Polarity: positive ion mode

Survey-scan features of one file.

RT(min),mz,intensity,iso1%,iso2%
14.53,619.111,2.2e1,-,-
14.53,100.012,2.2e1,-,-
14.54,543.183,2.9e1,-,-
14.54,510.226,2.8e1,-,-
14.54,367.192,2.5e1,-,-
14.54,1024.453,2.1e1,-,-
14.54,1043.463,2.0e1,-,-
14.54,512.731,1.9e1,-,-
14.54,570.348,1.5e1,-,-
14.54,567.148,1.5e1,-,-
14.54,270.599,4.8e1,-,-
14.54,503.221,3.0e1,37,-
14.54,268.598,1.6e1,-,-
14.55,1021.461,7.0e1,54,-
14.55,290.609,6.5e1,39,-
14.55,578.195,5.2e1,-,-
14.55,947.529,4.5e1,-,-
14.55,182.966,4.3e1,-,-
14.55,542.193,3.7e1,-,-
14.55,641.111,2.6e1,-,-
14.56,1019.457,5.2e1,-,-
14.56,241.889,3.2e1,-,-
14.56,314.275,2.8e1,-,-
14.57,966.532,6.7e1,70,-
14.57,186.980,4.6e1,-,-
14.57,1018.443,2.1e1,-,-
14.57,501.225,1.9e1,-,-
14.57,493.210,1.8e1,-,-
14.58,302.981,5.3e1,-,-
14.58,141.000,2.8e1,-,-
14.59,502.719,2.8e1,-,-
14.60,538.687,2.9e1,-,-
14.60,537.688,2.1e1,-,-
14.60,640.128,1.8e1,-,-
14.60,510.515,1.8e1,-,-
14.60,550.540,1.5e1,-,-
14.60,536.188,5.2e1,-,-
14.60,511.728,3.3e1,103,-
14.60,968.561,2.9e1,-,-
14.60,948.519,2.2e1,-,-
14.60,781.325,2.1e1,-,-
14.60,291.107,2.0e1,-,-
14.61,1023.459,4.1e1,49,-
14.61,579.204,2.5e1,-,-
14.62,1022.471,4.1e1,-,-
14.62,988.525,3.7e1,-,-
14.62,607.181,1.9e1,-,-
14.62,562.534,1.5e1,-,-
14.63,184.986,6.2e1,-,-
14.63,685.126,2.6e1,-,-
14.63,1020.459,2.4e1,-,-
14.63,510.735,1.9e1,-,-
14.63,291.114,1.9e1,-,-
14.63,1018.460,1.7e1,-,-
14.64,291.610,3.7e1,-,-
14.64,527.243,3.2e1,-,-
14.64,580.204,3.0e1,-,-
14.64,317.569,1.7e1,-,-
14.64,284.909,1.6e1,-,-
14.64,1045.455,1.4e1,-,-
14.65,967.555,5.8e1,-,-
14.65,539.693,2.7e1,-,-
14.65,158.964,2.2e1,-,-
14.65,513.225,2.1e1,-,-
14.65,711.210,1.7e1,-,-
14.65,496.481,1.5e1,-,-
14.65,433.235,2.9e1,-,-
14.65,522.501,1.6e1,-,-
14.67,145.954,2.2e1,-,-
14.67,594.599,1.7e1,-,-
14.68,683.359,2.1e1,-,-
14.68,579.195,2.1e1,-,-
14.69,300.982,4.7e1,-,-
14.69,660.287,4.2e1,-,-
14.69,468.283,2.5e1,-,-
14.70,654.339,4.6e1,-,-
14.70,639.123,3.8e1,46,63
14.71,542.196,5.1e1,-,-
14.71,1023.471,4.2e1,-,-
14.71,529.385,1.7e1,-,-
14.71,269.600,1.6e1,-,-
14.71,527.226,3.2e1,-,-
14.72,291.614,3.6e1,-,-
14.72,606.600,2.0e1,-,-
14.72,536.529,1.9e1,-,-
14.73,270.598,2.9e1,-,-
14.74,989.533,4.2e1,-,-
14.74,140.994,3.6e1,-,-
14.74,1022.478,2.8e1,-,-
14.74,552.549,1.8e1,-,-
14.76,581.210,1.9e1,-,-
14.76,566.563,1.9e1,-,-
14.76,711.193,1.9e1,-,-
14.76,483.275,3.6e1,-,-
14.76,291.610,3.4e1,35,-
14.76,511.736,1.9e1,-,-
14.76,466.435,1.7e1,-,-
14.77,304.972,3.5e1,-,-
14.77,1024.472,1.6e1,-,-
14.77,560.518,1.6e1,-,-
